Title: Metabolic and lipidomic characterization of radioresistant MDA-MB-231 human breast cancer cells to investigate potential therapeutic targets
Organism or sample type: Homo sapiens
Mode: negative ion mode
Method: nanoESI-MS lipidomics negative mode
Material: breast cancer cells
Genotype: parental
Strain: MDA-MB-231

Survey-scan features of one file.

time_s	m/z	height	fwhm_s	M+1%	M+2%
31	559.7	3.4e3	5	-	-
31	607.5	3.1e3	2	-	-
31	540.2	3.1e3	4	-	-
31	591.2	2.9e3	8	-	-
31	593.0	2.7e3	4	-	-
31	622.0	2.3e3	8	-	-
31	602.0	2.2e3	11	-	-
31	642.0	2.1e3	4	-	-
31	639.2	1.9e3	7	-	-
31	785.2	4.9e3	2	-	-
31	590.3	4.1e3	6	-	-
31	579.4	2.8e3	10	-	-
31	837.6	2.5e3	6	-	-
31	807.6	4.7e3	10	-	-
31	775.6	3.0e3	5	-	-
31	1067.1	2.4e3	18	-	-
31	1012.6	2.2e3	12	-	-
31	883.8	2.1e3	3	-	-
31	861.6	3.7e3	3	-	-
31	809.1	3.6e3	25	-	-
31	818.7	2.7e3	2	-	-
31	746.5	2.3e3	10	-	-
32	759.7	4.5e3	1	-	-
32	580.3	3.2e3	14	-	-
32	615.3	3.1e3	10	-	-
32	719.6	2.7e3	2	-	-
32	766.6	2.2e3	3	54	-
32	805.5	3.1e3	10	-	-
32	533.1	2.9e3	8	-	-
32	550.5	2.8e3	3	-	-
32	1041.7	2.0e3	13	-	-
32	595.4	4.6e3	2	-	-
32	612.3	4.5e3	5	-	-
32	582.3	4.3e3	6	-	-
32	567.1	3.8e3	14	-	-
32	556.3	2.6e3	3	-	-
32	606.1	2.2e3	4	-	-
32	624.1	2.0e3	23	-	-
32	568.3	4.3e3	3	39	-
32	537.9	3.5e3	1	-	-
32	718.8	3.0e3	2	-	-
32	831.3	2.9e3	4	77	-
32	776.6	2.7e3	4	79	-
32	626.2	2.6e3	8	-	-
32	761.4	4.7e3	12	-	-
32	509.4	4.5e3	1	-	-
32	758.1	3.6e3	7	-	-
32	836.6	3.6e3	5	-	-
32	595.7	2.1e3	1	-	-
32	819.6	2.0e3	3	-	-
32	1068.5	1.9e3	2	69	-
32	747.6	5.1e3	2	-	-
32	583.6	4.8e3	4	-	-
32	600.1	3.7e3	16	-	-
32	1040.3	2.6e3	12	-	-
32	773.6	2.0e3	9	-	-
32	1041.9	2.0e3	3	-	-
32	576.1	3.6e3	5	-	-
32	589.3	3.5e3	5	-	-
32	722.5	2.3e3	6	-	-
32	748.6	4.7e3	6	41	-
32	835.7	4.7e3	3	-	-
32	861.6	4.0e3	8	47	-
32	540.1	3.5e3	5	-	-
32	596.8	2.5e3	3	-	-
32	640.4	2.5e3	2	-	-
32	791.4	2.0e3	6	-	-
32	812.7	2.0e3	3	58	-
32	812.4	2.0e3	6	66	-
32	745.7	1.9e3	4	-	-
32	1012.9	1.9e3	2	-	-
33	582.6	5.1e3	5	-	-
33	568.1	5.0e3	3	-	-
33	807.7	4.7e3	20	-	-
33	551.2	3.6e3	8	-	-
33	615.3	2.8e3	2	-	-
33	833.6	2.7e3	7	-	-
33	1014.4	2.2e3	7	-	-
33	883.5	1.9e3	4	-	-
33	637.0	1.9e3	4	-	-
33	604.1	1.9e3	7	-	-
33	538.2	5.1e3	11	-	-
33	593.6	5.0e3	3	-	-
33	588.5	3.4e3	1	-	-
33	776.6	3.0e3	4	-	-
33	809.2	2.7e3	1	-	-
33	833.5	2.7e3	8	-	-
33	762.3	2.7e3	7	-	-
33	719.6	2.5e3	4	-	-
33	888.6	3.8e3	4	-	-
33	588.8	3.8e3	3	-	-
33	552.2	3.3e3	6	51	-
33	836.8	3.1e3	2	-	-
33	632.4	2.7e3	2	-	-
33	512.2	2.6e3	3	-	-
33	862.6	2.4e3	11	-	-
33	612.1	5.1e3	11	-	-
33	560.2	4.5e3	10	-	-
33	508.4	2.7e3	4	-	-
33	774.6	2.2e3	7	-	-
33	601.1	2.2e3	5	-	-
33	1064.7	1.9e3	4	-	-
33	550.2	3.6e3	13	-	-
33	834.4	3.3e3	6	-	-
33	511.4	3.1e3	1	-	-
33	1066.1	2.1e3	7	-	-
33	861.8	2.8e3	1	-	-
33	630.2	2.5e3	2	-	-
33	1067.6	2.2e3	6	-	-
33	766.5	2.1e3	4	-	-
33	716.5	1.9e3	9	-	-
33	616.0	5.2e3	3	-	-
33	759.7	4.2e3	2	-	-
33	632.5	2.7e3	23	-	-
33	625.2	2.2e3	3	-	-
33	507.0	2.1e3	4	-	-
33	732.3	1.9e3	11	-	-
33	534.6	3.9e3	1	-	-
33	809.1	3.2e3	12	-	-
33	590.7	3.0e3	6	-	-
33	750.6	2.5e3	4	68	-
33	837.6	2.1e3	9	-	-
33	873.6	2.0e3	2	-	-
34	758.1	4.7e3	7	-	-
34	576.1	3.7e3	6	-	-
34	539.4	3.6e3	2	-	-
34	630.9	2.8e3	9	-	-
34	810.3	2.7e3	5	-	-
34	599.8	2.6e3	4	-	-
34	832.5	2.4e3	5	-	-
34	579.7	2.0e3	3	-	-
34	842.5	1.9e3	5	65	-
34	598.1	2.4e3	16	-	-
34	569.3	2.3e3	2	-	-
34	638.1	2.2e3	8	-	-
34	636.4	1.9e3	2	-	-
34	623.0	1.9e3	5	-	-
34	580.3	3.6e3	11	-	-
34	618.1	2.9e3	7	-	-
34	776.6	2.6e3	1	-	-
34	1040.5	2.4e3	6	-	-
34	811.7	2.3e3	4	-	-
34	1064.0	2.3e3	11	-	-
34	511.1	4.8e3	11	-	-
34	761.9	3.4e3	4	54	-
34	818.5	3.4e3	9	60	-
34	864.6	3.3e3	3	-	-
34	783.8	2.7e3	2	-	-
34	749.7	2.2e3	4	-	-
34	649.0	2.2e3	6	-	-
34	599.2	2.1e3	6	-	-
34	816.5	1.9e3	7	56	-
34	595.1	5.2e3	9	-	-
34	790.4	3.6e3	4	-	-
34	642.2	2.5e3	10	-	-
34	551.8	2.2e3	5	-	-
34	812.4	2.1e3	8	-	-
34	638.9	2.0e3	4	-	-
34	1063.5	2.0e3	5	-	-
34	1068.7	1.9e3	3	-	-
34	580.8	3.1e3	2	-	-
34	593.3	3.0e3	11	-	-
34	806.4	3.0e3	4	-	-
34	722.7	2.8e3	2	-	-
34	639.8	2.6e3	3	-	-
34	863.2	2.4e3	3	-	-
34	721.6	2.1e3	7	-	-
34	804.5	1.9e3	5	-	-
34	835.5	4.9e3	7	-	-
34	560.0	3.6e3	11	-	-
34	784.3	3.0e3	3	-	-
34	510.2	2.9e3	8	-	-
34	1042.5	2.2e3	5	-	-
35	596.3	5.0e3	7	-	-
35	789.2	4.1e3	6	-	-
35	758.8	2.7e3	1	-	-
35	810.7	2.4e3	3	-	-
35	1038.3	2.4e3	10	-	-
35	507.1	2.3e3	14	-	-
35	623.0	2.1e3	16	-	-
35	716.6	2.1e3	7	-	-
35	1012.6	1.9e3	5	-	-
35	589.4	2.9e3	4	-	-
35	883.6	2.1e3	4	-	-
35	620.1	1.9e3	8	-	-
35	761.3	4.6e3	11	-	-
35	558.2	3.3e3	8	-	-
35	552.0	3.1e3	12	-	-
35	718.6	4.2e3	9	-	-
35	758.3	3.9e3	5	-	-
35	805.5	3.5e3	14	-	-
35	811.4	2.4e3	4	-	-
35	1041.7	2.4e3	7	-	-
35	1014.6	2.4e3	6	-	-
35	819.2	2.2e3	3	-	-
35	777.5	2.1e3	4	69	-
35	636.1	2.0e3	8	-	-
35	575.2	1.9e3	9	-	-
35	609.8	4.9e3	3	-	-
35	805.7	3.1e3	2	-	-
35	623.1	2.3e3	16	-	-
35	569.4	2.2e3	1	-	-
35	635.0	2.0e3	10	-	-
35	601.1	1.9e3	13	-	-
35	534.2	3.6e3	7	-	-
35	864.6	3.0e3	3	-	-
35	804.5	2.3e3	4	-	-
35	831.3	1.9e3	1	-	-
35	748.6	4.5e3	5	31	-
35	592.2	4.4e3	6	-	-
35	861.7	4.0e3	6	-	-
35	835.8	3.4e3	3	-	-
35	834.6	3.2e3	6	-	-
35	1067.7	2.4e3	3	-	-
35	766.5	2.2e3	10	-	-
35	792.5	2.0e3	4	-	-
35	511.1	4.2e3	6	-	-
35	533.2	2.4e3	13	-	-
35	775.7	2.2e3	2	-	-
35	642.0	2.1e3	4	-	-
36	577.6	3.5e3	2	-	-
36	577.3	2.8e3	12	-	-
36	533.4	2.6e3	4	-	-
36	588.9	4.3e3	9	-	-
36	749.6	2.4e3	5	-	-
36	1039.5	2.2e3	12	-	-
36	1065.0	2.0e3	1	-	-
36	889.8	2.0e3	1	-	-
36	785.3	4.8e3	3	-	-
36	759.5	4.2e3	1	-	-
36	613.2	4.2e3	13	-	-
36	831.6	2.5e3	7	-	-
36	568.3	5.0e3	6	-	-
36	582.6	5.0e3	10	-	-
36	576.1	3.2e3	6	-	-
36	618.1	3.1e3	5	-	-
36	512.0	1.9e3	2	-	-
36	888.6	3.5e3	4	83	-
36	1066.5	2.5e3	3	-	-
36	582.1	3.8e3	5	-	-
36	748.1	3.4e3	2	-	-
36	570.2	2.1e3	7	-	-
36	614.7	2.0e3	2	-	-
36	608.3	5.1e3	17	-	-
36	582.3	4.6e3	6	-	-
36	539.4	4.2e3	1	-	-
36	567.9	4.0e3	1	-	-
36	551.1	3.3e3	3	-	-
36	579.9	2.7e3	3	-	-
36	569.2	2.6e3	9	-	-
36	631.9	2.6e3	2	-	-
36	649.0	2.2e3	2	-	-
36	757.4	2.1e3	6	-	-
36	745.7	2.0e3	3	-	-
37	596.1	4.7e3	4	-	-
37	626.2	2.8e3	5	-	-
37	746.6	2.4e3	9	-	-
37	634.9	2.1e3	8	-	-
37	693.5	2.0e3	4	-	-
37	534.5	4.6e3	1	-	-
37	551.2	3.3e3	6	-	-
37	640.8	1.9e3	4	-	-
37	567.2	4.2e3	3	-	-
37	557.3	3.6e3	6	-	-
37	552.3	3.4e3	4	-	-
37	591.0	3.0e3	3	-	-
37	864.6	3.0e3	2	67	-
37	533.1	2.7e3	9	-	-
37	1067.4	2.2e3	26	-	-
37	1039.7	2.0e3	5	-	-
37	593.3	3.5e3	6	-	-
37	790.4	3.2e3	3	67	-
37	777.5	2.0e3	4	-	-
37	640.0	2.5e3	10	-	-
37	836.8	2.5e3	2	-	-
37	776.5	2.4e3	5	-	-
37	549.4	2.1e3	3	-	-
37	539.1	4.7e3	3	-	-
37	831.6	2.7e3	14	-	-
37	621.2	2.3e3	10	-	-
37	913.6	2.0e3	3	-	-
37	759.4	4.7e3	7	-	-
37	577.7	3.1e3	1	-	-
37	631.5	2.5e3	3	-	-
37	783.7	2.4e3	4	-	-
37	634.2	2.4e3	10	-	-
37	762.5	2.2e3	5	-	-
37	617.6	2.0e3	2	-	-
37	648.3	1.9e3	7	-	-
37	761.0	4.6e3	6	-	-
37	592.2	4.5e3	3	-	-
37	588.0	4.4e3	9	-	-
37	556.9	3.6e3	16	-	-
37	774.5	2.7e3	3	-	-
37	512.2	2.5e3	4	-	-
37	721.7	2.3e3	3	-	-
37	857.6	2.2e3	5	-	-
38	808.0	5.0e3	13	-	-
38	864.6	3.5e3	6	-	-
38	509.6	3.3e3	2	-	-
38	836.6	3.2e3	6	-	-
38	615.4	2.8e3	6	-	-
38	812.5	2.3e3	5	-	-
38	637.1	2.0e3	11	-	-
38	587.7	3.9e3	4	-	-
38	719.4	1.9e3	2	-	-
38	758.1	3.9e3	3	-	-
38	606.7	3.4e3	3	-	-
38	633.1	2.4e3	6	-	-
38	832.4	2.0e3	3	-	-
38	830.5	2.3e3	13	-	-
38	776.6	1.9e3	2	-	-
38	805.5	3.2e3	5	-	-
38	606.3	2.6e3	9	-	-
38	631.0	2.6e3	14	-	-
38	1062.4	2.2e3	9	96	-
38	883.7	2.0e3	4	-	-
38	569.2	2.7e3	6	-	-
38	810.8	2.5e3	3	-	-
38	759.7	4.9e3	1	-	-
38	863.7	4.7e3	3	-	-
38	567.1	4.2e3	14	-	-
38	785.1	3.2e3	3	-	-
38	540.2	3.1e3	11	-	-
38	597.1	2.8e3	7	-	-
38	577.2	2.8e3	6	-	-
38	864.3	2.4e3	4	-	-
38	844.5	2.2e3	7	-	-
38	1064.6	2.2e3	15	-	-
38	810.6	2.9e3	6	-	-
38	1012.6	2.4e3	4	-	-
38	750.5	2.4e3	5	-	-
38	599.8	2.3e3	4	-	-
39	560.4	4.8e3	4	-	-
39	607.0	4.4e3	13	-	-
39	888.7	3.6e3	4	-	-
39	775.8	2.5e3	2	-	-
39	634.2	2.1e3	11	-	-
39	616.2	4.9e3	10	-	-
39	593.6	4.7e3	2	-	-
39	588.1	4.0e3	4	-	-
39	789.8	3.8e3	3	-	-
39	576.0	3.8e3	6	-	-
39	614.1	3.6e3	10	-	-
39	577.7	3.4e3	5	-	-
39	591.2	2.9e3	3	-	-
39	833.5	2.7e3	5	-	-
39	1040.3	2.5e3	6	-	-
39	608.0	4.5e3	2	-	-
39	590.1	3.6e3	5	-	-
39	883.5	2.7e3	2	73	-
39	630.1	2.2e3	6	-	-
39	484.3	2.0e3	11	-	-
39	607.0	4.0e3	16	-	-
39	581.0	2.5e3	2	-	-
39	774.5	2.4e3	4	-	-
39	639.2	2.2e3	11	-	-
39	807.6	4.9e3	4	-	-
39	759.1	3.7e3	4	-	-
39	549.7	2.5e3	2	-	-
39	622.3	2.3e3	16	-	-
39	887.1	1.9e3	2	-	-
39	635.9	1.9e3	6	-	-
39	748.6	4.0e3	3	-	-
39	862.6	2.8e3	6	-	-
39	889.8	2.5e3	2	65	-
39	600.5	2.1e3	2	-	-
39	1065.2	1.9e3	5	-	-
39	819.4	3.0e3	6	-	-
39	632.1	2.8e3	11	-	-
39	719.6	2.4e3	9	-	-
39	1068.7	2.2e3	6	-	-
39	580.1	3.5e3	4	-	-
40	609.4	5.0e3	3	-	-
40	886.7	5.0e3	3	-	-
40	758.2	4.6e3	5	-	-
40	600.2	2.9e3	8	-	-
40	804.6	2.8e3	2	-	-
40	791.3	1.9e3	9	-	-
40	590.5	3.4e3	4	-	-
40	512.2	2.3e3	3	-	-
40	620.2	2.1e3	11	-	-
40	807.6	4.9e3	6	-	-
40	578.0	4.4e3	2	-	-
40	816.5	2.3e3	3	63	-
40	844.5	2.2e3	6	61	-
40	1041.4	2.1e3	6	-	-
40	831.2	1.9e3	3	-	-
40	607.9	4.5e3	4	-	-
40	836.5	3.3e3	5	-	-
40	560.2	3.2e3	1	-	-
40	551.2	3.0e3	5	-	-
40	579.1	3.0e3	6	-	-
40	762.4	2.9e3	5	72	-
40	600.0	2.6e3	10	-	-
40	615.1	2.6e3	2	-	-
40	556.5	2.6e3	5	-	-
40	774.7	2.3e3	3	-	-
40	804.3	2.3e3	2	-	-
40	582.7	5.2e3	7	-	-
